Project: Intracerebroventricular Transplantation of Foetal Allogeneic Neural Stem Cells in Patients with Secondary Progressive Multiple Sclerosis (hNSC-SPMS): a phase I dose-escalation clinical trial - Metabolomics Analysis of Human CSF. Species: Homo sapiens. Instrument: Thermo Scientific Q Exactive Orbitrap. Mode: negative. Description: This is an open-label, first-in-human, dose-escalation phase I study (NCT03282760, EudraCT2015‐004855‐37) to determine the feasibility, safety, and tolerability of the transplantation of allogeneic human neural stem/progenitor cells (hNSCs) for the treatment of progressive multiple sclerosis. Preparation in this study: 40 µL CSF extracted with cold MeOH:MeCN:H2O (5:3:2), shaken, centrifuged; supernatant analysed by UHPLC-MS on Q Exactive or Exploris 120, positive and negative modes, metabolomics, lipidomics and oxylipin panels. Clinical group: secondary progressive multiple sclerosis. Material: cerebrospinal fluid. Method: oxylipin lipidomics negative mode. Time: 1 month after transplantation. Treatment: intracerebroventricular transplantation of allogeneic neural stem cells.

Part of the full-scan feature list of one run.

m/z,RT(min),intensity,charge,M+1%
315.0575,5.29,4.5e5,1,28
100.9322,5.29,3.5e5,-,-
359.0839,5.30,1.6e6,1,21
317.0715,5.30,9.9e5,1,10
312.4972,5.30,4.9e5,-,-
463.0590,5.31,2.5e6,1,44
387.0607,5.31,3.9e5,1,29
589.0865,5.31,3.9e5,1,48
521.0826,5.32,9.0e5,1,43
449.0435,5.33,7.5e5,1,37
523.0619,5.34,7.4e5,1,41
299.0265,5.35,1.9e6,-,-
300.0253,5.35,3.8e5,-,-
371.0660,5.39,8.9e5,1,27
463.0591,5.40,2.5e6,1,35
599.0603,5.40,3.6e6,1,51
645.0659,5.40,1.3e6,1,53
635.0371,5.40,6.5e5,1,52
509.0096,5.40,5.4e5,1,45
667.0482,5.40,3.3e5,1,52
449.3122,5.43,6.2e5,1,25
523.0622,5.43,1.4e6,-,-
525.0595,5.44,4.1e5,1,33
524.0626,5.45,5.9e5,-,-
447.0642,5.45,5.4e5,1,38
671.1002,5.48,7.1e6,1,61
707.0770,5.48,3.4e5,1,55
375.2752,5.52,2.0e6,1,22
365.2465,5.52,3.3e5,1,23
299.0265,5.55,2.2e6,-,-
300.0256,5.55,4.3e5,-,-
707.0769,5.57,7.5e5,1,62
731.1573,5.57,6.9e5,1,58
581.0491,5.57,5.1e5,1,45
671.1001,5.57,8.2e6,1,63
717.1056,5.57,3.4e6,1,63
567.0884,5.58,2.5e6,1,46
447.0642,5.60,2.9e6,1,38
375.2752,5.60,9.9e5,1,21
599.0603,5.60,5.6e5,1,53
365.2464,5.60,4.0e5,1,23
255.2328,5.61,4.3e5,-,-
460.0938,5.62,5.8e5,-,-
373.0450,5.62,1.1e6,1,29
359.0836,5.62,4.2e5,1,37
461.1160,5.63,4.0e8,1,44
507.1211,5.63,1.7e8,1,44
389.0765,5.63,1.5e7,1,28
371.0658,5.63,9.7e6,1,26
465.1094,5.63,8.3e6,1,24
511.1158,5.63,4.0e6,1,24
593.1223,5.63,3.9e6,1,52
299.0264,5.63,2.9e6,-,-
743.1395,5.63,2.3e6,-,-
744.1399,5.63,1.8e6,1,70
300.0255,5.63,6.4e5,-,-
317.0368,5.63,5.6e5,1,31
301.0230,5.63,3.4e5,-,-
497.0927,5.63,8.1e6,1,40
551.1477,5.63,2.0e6,1,38
445.0844,5.63,1.5e6,1,38
417.0717,5.63,1.5e6,1,25
435.0820,5.63,1.4e6,1,30
597.0804,5.63,8.8e5,1,55
501.0868,5.63,7.4e5,1,46
683.1731,5.63,6.2e5,1,67
282.9949,5.63,4.5e5,-,-
524.1099,5.63,4.1e5,1,49
565.1643,5.63,3.8e5,1,48
633.0566,5.63,3.4e5,-,-
508.3143,5.64,5.4e5,1,44
460.0771,5.64,8.7e5,-,-
505.9229,5.65,4.6e5,1,51
521.0823,5.66,2.6e6,1,45
611.1328,5.66,3.9e5,1,46
599.0602,5.68,1.1e6,1,53
313.0785,5.69,9.2e7,1,22
165.0398,5.69,6.3e7,1,4
655.1593,5.69,2.9e7,1,59
239.0593,5.69,2.3e7,1,2
223.0279,5.69,2.3e7,1,3
149.0084,5.69,1.6e7,1,3
297.0471,5.69,1.5e7,-,-
166.0394,5.69,6.2e6,1,7
387.0973,5.69,3.5e6,1,27
135.0471,5.69,3.4e6,1,5
671.0999,5.69,3.0e6,1,63
240.0582,5.69,3.0e6,1,9
224.0274,5.69,2.9e6,1,9
298.0461,5.69,2.6e6,-,-
645.1306,5.69,2.4e6,1,52
299.0438,5.69,2.1e6,-,-
316.0743,5.69,1.7e6,1,12
150.0080,5.69,1.5e6,-,-
209.0665,5.69,1.1e6,1,7
317.0714,5.69,5.3e5,1,15
137.0263,5.69,4.9e5,-,-
315.0574,5.69,3.3e5,-,-
475.1316,5.73,3.6e5,1,37
647.1097,5.77,1.5e6,1,55
495.0489,5.77,6.2e5,1,34
377.0037,5.77,3.5e5,1,26
521.0826,5.77,3.2e7,1,49
611.1330,5.77,5.4e6,1,54
567.0883,5.77,3.5e6,1,45
449.0434,5.77,1.4e6,1,36
593.1226,5.77,4.7e5,1,54
674.1287,5.77,3.9e5,1,59
445.0848,5.78,8.4e6,1,37
581.1405,5.78,1.5e6,1,49
491.0904,5.78,1.2e6,1,33
373.0452,5.78,7.3e5,1,28
535.1348,5.78,6.8e5,1,40
657.1379,5.78,1.7e6,1,54
731.0671,5.78,3.7e5,1,66
165.0399,5.79,3.2e7,1,4
149.0085,5.79,9.0e6,1,3
729.1783,5.79,8.7e6,1,64
166.0395,5.79,3.2e6,1,6
387.0974,5.79,1.9e6,1,30
150.0080,5.79,8.9e5,1,5
209.0665,5.79,7.9e5,1,6
717.1055,5.80,8.5e5,1,57
707.0769,5.80,5.6e5,1,63
669.1200,5.81,4.1e5,1,66
505.0506,5.82,5.8e5,1,43
595.1017,5.82,4.2e6,1,52
223.0279,5.83,1.3e7,-,-
239.0594,5.83,1.2e7,-,-
224.0272,5.83,1.8e6,1,8
240.0583,5.83,1.5e6,1,10
225.0248,5.83,1.3e6,1,3
241.0563,5.83,1.2e6,1,3
671.0998,5.83,5.1e6,1,62
535.0985,5.83,1.8e6,1,46
685.1159,5.86,4.2e5,1,56
743.1397,5.86,6.8e6,1,69
789.1454,5.88,1.0e6,1,67
729.1784,5.89,2.7e6,1,65
593.1223,5.90,1.2e7,1,57
683.1727,5.90,1.7e6,1,64
639.1281,5.90,6.2e5,1,57
